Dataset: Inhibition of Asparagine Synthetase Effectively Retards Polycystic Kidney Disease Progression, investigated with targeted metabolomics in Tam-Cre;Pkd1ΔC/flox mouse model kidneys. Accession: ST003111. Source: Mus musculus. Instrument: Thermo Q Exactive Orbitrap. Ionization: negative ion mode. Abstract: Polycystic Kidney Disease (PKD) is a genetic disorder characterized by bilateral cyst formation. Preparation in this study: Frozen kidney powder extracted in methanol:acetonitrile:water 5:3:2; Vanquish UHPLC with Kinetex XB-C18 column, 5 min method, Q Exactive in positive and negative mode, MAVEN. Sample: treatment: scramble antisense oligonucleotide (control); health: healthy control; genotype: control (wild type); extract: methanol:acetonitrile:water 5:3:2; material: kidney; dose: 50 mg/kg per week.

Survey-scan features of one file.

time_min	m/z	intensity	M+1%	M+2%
0.61	406.018	2.0e5	-	-
0.61	276.975	1.9e5	-	-
0.61	371.083	1.9e5	-	-
0.61	214.036	1.8e5	-	-
0.61	253.050	1.7e5	-	-
0.61	162.041	1.7e5	-	-
0.61	342.060	1.7e5	-	-
0.61	154.928	1.6e5	-	-
0.61	188.866	1.5e5	-	-
0.61	351.057	1.4e5	-	-
0.61	495.042	1.4e5	-	-
0.61	261.007	1.3e5	-	-
0.61	640.140	1.3e5	-	-
0.61	223.927	1.2e5	-	-
0.61	267.072	1.2e5	-	-
0.61	98.967	1.1e5	-	-
0.61	494.092	1.1e5	-	-
0.61	299.038	9.2e4	-	-
0.61	178.894	7.6e5	-	-
0.61	211.001	7.1e5	-	-
0.61	166.018	6.3e5	-	-
0.61	88.040	6.1e5	-	-
0.61	112.040	6.1e5	-	-
0.61	246.992	5.6e5	-	-
0.61	396.115	5.2e5	-	-
0.61	174.017	5.1e5	-	-
0.61	572.080	4.4e5	20	-
0.61	71.014	4.3e5	-	-
0.61	131.035	3.2e5	-	-
0.61	142.999	3.2e5	-	-
0.61	210.983	3.0e5	-	-
0.61	105.019	2.8e5	-	-
0.61	427.089	2.6e5	-	-
0.61	228.994	2.6e5	-	-
0.61	329.112	2.5e5	-	-
0.61	145.014	2.3e5	-	-
0.61	212.998	2.1e5	-	-
0.61	103.015	2.1e5	-	-
0.61	469.126	2.0e5	-	-
0.61	207.051	2.0e5	-	-
